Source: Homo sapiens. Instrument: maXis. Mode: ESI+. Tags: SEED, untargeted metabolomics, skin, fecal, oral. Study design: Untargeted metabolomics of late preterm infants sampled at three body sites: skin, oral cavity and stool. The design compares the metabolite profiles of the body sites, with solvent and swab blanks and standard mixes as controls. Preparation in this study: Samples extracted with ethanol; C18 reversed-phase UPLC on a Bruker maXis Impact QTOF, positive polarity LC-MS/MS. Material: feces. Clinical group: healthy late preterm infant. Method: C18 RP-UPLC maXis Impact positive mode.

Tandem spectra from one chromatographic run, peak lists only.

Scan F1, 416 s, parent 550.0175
> 89.0612: 48
> 121.0670: 51
> 133.0881: 100
> 144.0796: 62
> 177.1151: 55
> 247.2090: 65
> 337.1089: 62
> 407.2109: 50
> 451.2360: 61
> 495.2661: 43

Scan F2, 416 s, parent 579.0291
> 89.0611: 100
> 121.0667: 46
> 133.0881: 100
> 165.0930: 26
> 177.1146: 74
> 247.2106: 72
> 291.2381: 29
> 407.2128: 40
> 451.2339: 39
> 495.2643: 33

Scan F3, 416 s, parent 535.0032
> 89.0612: 57
> 121.0671: 75
> 133.0873: 100
> 144.0788: 30
> 147.0834: 28
> 177.1146: 48
> 247.2097: 60
> 407.2079: 58
> 451.2363: 73
> 495.2618: 38

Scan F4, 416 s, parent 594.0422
> 89.0619: 67
> 121.0667: 43
> 133.0876: 100
> 144.0790: 50
> 166.0938: 34
> 177.1147: 41
> 247.2085: 42
> 407.2107: 42
> 451.2382: 56
> 592.3575: 35

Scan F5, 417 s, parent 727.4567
> 89.0618: 9
> 133.0884: 12
> 144.0797: 4
> 177.1154: 7
> 247.2101: 9
> 291.2377: 6
> 451.2387: 4
> 724.4433: 5
> 724.9486: 5
> 727.4510: 100

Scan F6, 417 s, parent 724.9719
> 89.0617: 51
> 121.0668: 26
> 133.0881: 100
> 144.0801: 27
> 166.0941: 29
> 177.1151: 52
> 247.2096: 71
> 291.2362: 52
> 407.2085: 19
> 451.2404: 26

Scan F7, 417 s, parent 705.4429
> 89.0616: 6
> 133.0882: 11
> 144.0793: 4
> 177.1156: 6
> 247.2103: 7
> 291.2373: 5
> 365.1430: 8
> 702.4254: 6
> 702.9292: 5
> 705.4362: 100

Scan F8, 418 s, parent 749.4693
> 89.0615: 7
> 133.0882: 14
> 144.0801: 5
> 166.0931: 5
> 177.1152: 7
> 247.2094: 8
> 291.2367: 7
> 746.4484: 5
> 746.9612: 4
> 749.4646: 100

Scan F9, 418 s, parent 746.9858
> 89.0619: 56
> 121.0666: 22
> 133.0883: 100
> 144.0802: 20
> 166.0930: 31
> 177.1157: 52
> 188.1061: 25
> 247.2098: 61
> 291.2364: 43
> 451.2409: 30

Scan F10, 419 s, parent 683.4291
> 89.0619: 6
> 133.0886: 9
> 144.0804: 5
> 177.1156: 4
> 247.2104: 7
> 365.1448: 5
> 366.1467: 5
> 680.4165: 6
> 680.9171: 5
> 683.4247: 100

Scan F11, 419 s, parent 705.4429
> 89.0625: 6
> 133.0887: 9
> 144.0805: 3
> 177.1154: 5
> 247.2110: 6
> 291.2379: 5
> 365.1440: 8
> 702.4297: 5
> 702.9358: 4
> 705.4388: 100

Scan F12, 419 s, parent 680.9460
> 89.0620: 18
> 133.0887: 31
> 144.0805: 11
> 166.0936: 11
> 177.1158: 19
> 247.2110: 24
> 291.2383: 16
> 337.1115: 48
> 365.1436: 100
> 366.1470: 21

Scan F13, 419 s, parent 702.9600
> 89.0617: 66
> 133.0889: 100
> 144.0810: 37
> 166.0931: 26
> 177.1161: 54
> 247.2107: 67
> 291.2384: 45
> 365.1435: 40
> 407.2121: 21
> 451.2415: 29

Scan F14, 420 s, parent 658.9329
> 89.0620: 63
> 121.0667: 33
> 133.0885: 100
> 144.0800: 41
> 177.1163: 62
> 247.2107: 81
> 291.2385: 54
> 407.2106: 25
> 451.2426: 29
> 495.2667: 27

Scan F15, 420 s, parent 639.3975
> 89.0615: 6
> 133.0887: 8
> 144.0795: 4
> 177.1139: 4
> 247.2094: 6
> 291.2379: 4
> 636.3865: 9
> 636.8897: 7
> 637.3903: 4
> 639.3952: 100

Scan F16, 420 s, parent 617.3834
> 89.0619: 5
> 121.0672: 4
> 133.0883: 9
> 177.1149: 3
> 247.2090: 5
> 291.2369: 3
> 540.0158: 6
> 614.3713: 10
> 614.8739: 7
> 617.3816: 100

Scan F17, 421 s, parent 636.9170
> 89.0616: 73
> 121.0655: 39
> 133.0880: 100
> 144.0802: 33
> 147.0829: 30
> 165.0932: 29
> 177.1153: 60
> 247.2100: 81
> 291.2356: 49
> 451.2362: 29

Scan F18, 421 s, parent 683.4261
> 133.0879: 8
> 144.0789: 5
> 247.2099: 5
> 337.1098: 6
> 338.1146: 5
> 365.1417: 11
> 366.1453: 13
> 680.4150: 6
> 680.9117: 6
> 683.4225: 100

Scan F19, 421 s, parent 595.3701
> 89.0613: 5
> 121.0662: 4
> 133.0882: 7
> 177.1145: 3
> 247.2103: 6
> 407.2126: 3
> 592.3588: 10
> 592.8625: 6
> 593.3610: 3
> 595.3674: 100

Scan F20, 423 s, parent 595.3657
> 89.0617: 8
> 121.0665: 5
> 133.0874: 8
> 144.0791: 5
> 177.1156: 5
> 247.2087: 6
> 313.1607: 7
> 592.3541: 9
> 592.8571: 6
> 595.3651: 100

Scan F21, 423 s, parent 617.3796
> 89.0604: 8
> 133.0872: 10
> 177.1152: 6
> 477.9934: 8
> 540.0120: 24
> 558.0241: 7
> 614.3710: 13
> 614.8746: 8
> 615.3697: 5
> 617.3782: 100

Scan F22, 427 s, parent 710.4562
> 89.0612: 7
> 133.0871: 11
> 144.0793: 7
> 166.0922: 4
> 177.1137: 7
> 365.1397: 8
> 707.4443: 4
> 707.5018: 5
> 707.9473: 4
> 710.4529: 100

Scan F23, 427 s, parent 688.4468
> 89.0611: 6
> 133.0872: 10
> 144.0790: 4
> 166.0927: 3
> 177.1142: 5
> 333.1906: 3
> 685.4348: 7
> 685.9360: 3
> 686.4387: 3
> 688.4403: 100

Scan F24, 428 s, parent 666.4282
> 89.0611: 7
> 133.0875: 10
> 144.0791: 5
> 177.1133: 4
> 333.1921: 3
> 663.4158: 5
> 663.4683: 5
> 663.9212: 4
> 664.4739: 2
> 666.4263: 100

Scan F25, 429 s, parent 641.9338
> 89.0613: 28
> 133.0872: 47
> 144.0791: 13
> 166.0925: 11
> 177.1141: 25
> 188.1062: 8
> 221.1393: 9
> 333.1907: 12
> 639.4150: 100
> 640.4188: 36

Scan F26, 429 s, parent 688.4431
> 89.0619: 7
> 133.0870: 10
> 144.0805: 4
> 177.1134: 5
> 333.1917: 3
> 375.2538: 3
> 685.4344: 7
> 685.9379: 4
> 686.4523: 3
> 688.4393: 100

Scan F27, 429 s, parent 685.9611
> 89.0607: 13
> 133.0871: 27
> 144.0791: 12
> 166.0928: 10
> 177.1138: 17
> 377.2169: 8
> 385.1840: 9
> 683.4415: 100
> 683.9158: 13
> 684.4450: 46

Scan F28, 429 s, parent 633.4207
> 89.0612: 57
> 133.0879: 95
> 177.1142: 51
> 291.2359: 24
> 333.1912: 27
> 337.1096: 100
> 600.3841: 27
> 600.8875: 22
> 630.3942: 24
> 633.4230: 24

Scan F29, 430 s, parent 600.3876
> 139.1136: 10
> 149.1336: 9
> 153.1291: 9
> 247.2448: 32
> 265.2550: 57
> 266.2592: 10
> 283.2661: 82
> 284.2685: 14
> 597.3772: 8
> 600.3848: 100

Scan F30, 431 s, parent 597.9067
> 89.0613: 14
> 133.0873: 19
> 139.1140: 13
> 149.1337: 13
> 153.1292: 10
> 247.2439: 48
> 265.2552: 78
> 283.2662: 100
> 595.3875: 31
> 596.3911: 10

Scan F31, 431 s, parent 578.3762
> 89.0611: 5
> 133.0873: 7
> 144.0799: 3
> 177.1142: 4
> 575.3627: 9
> 575.4191: 10
> 575.8655: 5
> 576.3686: 3
> 576.4229: 3
> 578.3716: 100

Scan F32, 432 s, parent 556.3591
> 89.0611: 5
> 133.0876: 8
> 144.0784: 3
> 177.1139: 5
> 333.1904: 3
> 377.2166: 2
> 553.3498: 12
> 553.8541: 7
> 554.3500: 3
> 556.3579: 100

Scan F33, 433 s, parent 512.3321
> 89.0608: 9
> 133.0869: 12
> 144.0779: 3
> 177.1145: 7
> 289.1644: 3
> 333.1918: 5
> 509.3264: 10
> 509.8255: 9
> 510.3225: 7
> 512.3307: 100

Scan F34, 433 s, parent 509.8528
> 89.0607: 36
> 133.0877: 46
> 144.0783: 15
> 149.0596: 7
> 177.1138: 22
> 221.1381: 6
> 289.1675: 7
> 333.1949: 18
> 507.3346: 100
> 508.3402: 34

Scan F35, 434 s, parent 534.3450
> 89.0608: 5
> 133.0858: 6
> 144.0782: 3
> 177.1132: 5
> 333.1900: 2
> 531.3933: 65
> 531.8339: 7
> 532.3427: 5
> 532.3958: 36
> 534.3458: 100

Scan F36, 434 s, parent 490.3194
> 89.0611: 10
> 133.0875: 12
> 333.1913: 5
> 339.2227: 4
> 487.3139: 21
> 487.3652: 100
> 487.8147: 9
> 488.3105: 8
> 488.3702: 44
> 490.3188: 85

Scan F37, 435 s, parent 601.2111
> 89.0606: 4
> 133.0883: 3
> 233.0809: 21
> 234.0850: 3
> 265.2548: 3
> 381.0969: 25
> 382.1001: 5
> 479.1721: 12
> 480.1738: 3
> 601.2109: 100

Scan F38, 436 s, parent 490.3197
> 89.0607: 4
> 487.3658: 100
> 488.3679: 40
> 490.3156: 19

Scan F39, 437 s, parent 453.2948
> 89.0599: 12
> 102.0702: 5
> 133.0873: 10
> 177.1172: 5
> 251.0836: 6
> 373.0865: 6
> 450.2935: 30
> 450.7917: 26
> 451.2815: 7
> 453.2960: 100

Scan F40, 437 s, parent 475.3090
> 89.0603: 5
> 133.0891: 5
> 472.3025: 13
> 472.8073: 11
> 473.3494: 100
> 475.3098: 76

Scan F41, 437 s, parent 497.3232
> 89.0621: 10
> 133.0865: 7
> 144.0809: 4
> 177.1111: 4
> 415.1872: 4
> 433.1894: 6
> 494.3158: 20
> 494.8181: 14
> 495.3211: 6
> 497.3256: 100

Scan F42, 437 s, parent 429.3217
> 105.0355: 5
> 149.0608: 3
> 197.0119: 4
> 215.0264: 5
> 251.0820: 4
> 357.2367: 3
> 406.2657: 5
> 429.3235: 100

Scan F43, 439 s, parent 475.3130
> 89.0613: 8
> 133.0877: 7
> 337.1109: 4
> 449.1802: 5
> 472.3062: 21
> 472.8045: 13
> 473.3498: 72
> 475.3119: 100

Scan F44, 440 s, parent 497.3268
> 85.1031: 2
> 89.0625: 3
> 133.0872: 7
> 144.0774: 2
> 177.1151: 4
> 251.0831: 3
> 494.3159: 17
> 494.8175: 7
> 495.3202: 3
> 497.3256: 100

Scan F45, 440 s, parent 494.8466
> 85.1018: 33
> 87.0478: 19
> 89.0599: 65
> 102.0701: 15
> 105.0318: 17
> 133.0865: 100
> 177.1124: 63
> 221.1406: 34
> 289.1644: 24
> 333.1877: 19

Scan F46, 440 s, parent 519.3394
> 89.0613: 3
> 124.0801: 2
> 133.0863: 4
> 144.0795: 6
> 289.1638: 2
> 333.1903: 3
> 516.3325: 7
> 516.8309: 12
> 517.3757: 44
> 519.3391: 100

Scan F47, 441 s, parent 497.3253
> 89.0614: 11
> 133.0882: 9
> 144.0778: 3
> 177.1143: 5
> 251.0836: 3
> 472.2994: 2
> 494.3177: 15
> 494.8172: 15
> 495.3188: 4
> 497.3250: 100

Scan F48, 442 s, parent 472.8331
> 89.0601: 57
> 133.0871: 100
> 144.0784: 35
> 177.1126: 38
> 233.0684: 28
> 251.0826: 36
> 318.2122: 36
> 375.2020: 31
> 377.2197: 24
> 419.2313: 27

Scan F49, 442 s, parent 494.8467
> 89.0601: 78
> 133.0878: 100
> 144.0800: 21
> 155.1035: 22
> 166.0902: 30
> 177.1133: 54
> 221.1403: 30
> 277.0932: 26
> 289.1667: 23
> 333.1957: 41

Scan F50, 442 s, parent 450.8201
> 89.0615: 74
> 133.0880: 100
> 149.0606: 48
> 177.1127: 46
> 197.0166: 37
> 251.0814: 35
> 285.0674: 29
> 385.3179: 36
> 407.0589: 32
> 428.2726: 55

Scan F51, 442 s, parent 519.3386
> 133.0852: 4
> 144.0776: 8
> 177.1170: 5
> 337.1075: 4
> 461.2776: 3
> 516.3315: 11
> 516.8325: 8
> 517.3295: 14
> 517.3745: 70
> 519.3382: 100

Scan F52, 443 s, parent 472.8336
> 85.1024: 22
> 87.0447: 30
> 89.0603: 52
> 133.0882: 100
> 144.0871: 18
> 149.0635: 34
> 177.1155: 51
> 221.1422: 19
> 277.0976: 18
> 333.1922: 28

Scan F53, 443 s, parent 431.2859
> 89.0625: 11
> 133.0877: 9
> 165.0908: 10
> 207.0540: 6
> 215.0272: 5
> 277.0927: 6
> 428.2769: 31
> 428.7736: 28
> 429.3243: 100
> 431.2855: 59

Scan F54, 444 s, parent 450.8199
> 85.1003: 45
> 89.0610: 96
> 133.0865: 100
> 144.0775: 57
> 177.1143: 44
> 215.0248: 56
> 296.1921: 39
> 333.1923: 43
> 407.0564: 38
> 428.2743: 37

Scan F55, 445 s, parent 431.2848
> 149.0603: 21
> 165.0925: 25
> 274.1853: 18
> 285.0638: 19
> 406.2573: 18
> 428.2764: 90
> 428.7812: 79
> 429.2774: 22
> 429.3192: 90
> 431.2834: 100

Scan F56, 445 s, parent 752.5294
> 751.3174: 1
> 751.5255: 100
> 752.5298: 38

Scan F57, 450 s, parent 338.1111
> 181.0399: 17
> 207.0562: 20
> 249.1189: 16
> 251.0796: 20
> 277.0968: 17
> 280.2625: 18
> 298.2784: 44
> 318.2025: 14
> 338.1096: 100

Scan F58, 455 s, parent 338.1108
> 105.0334: 28
> 163.0305: 30
> 207.0547: 29
> 225.0684: 22
> 233.0716: 34
> 249.1108: 21
> 251.0806: 42
> 277.1000: 28
> 338.1089: 100

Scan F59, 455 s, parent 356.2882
> 105.0334: 8
> 163.0753: 4
> 215.0236: 4
> 340.3596: 7
> 356.2887: 100

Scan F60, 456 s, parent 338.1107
> 249.1234: 20
> 338.1096: 100
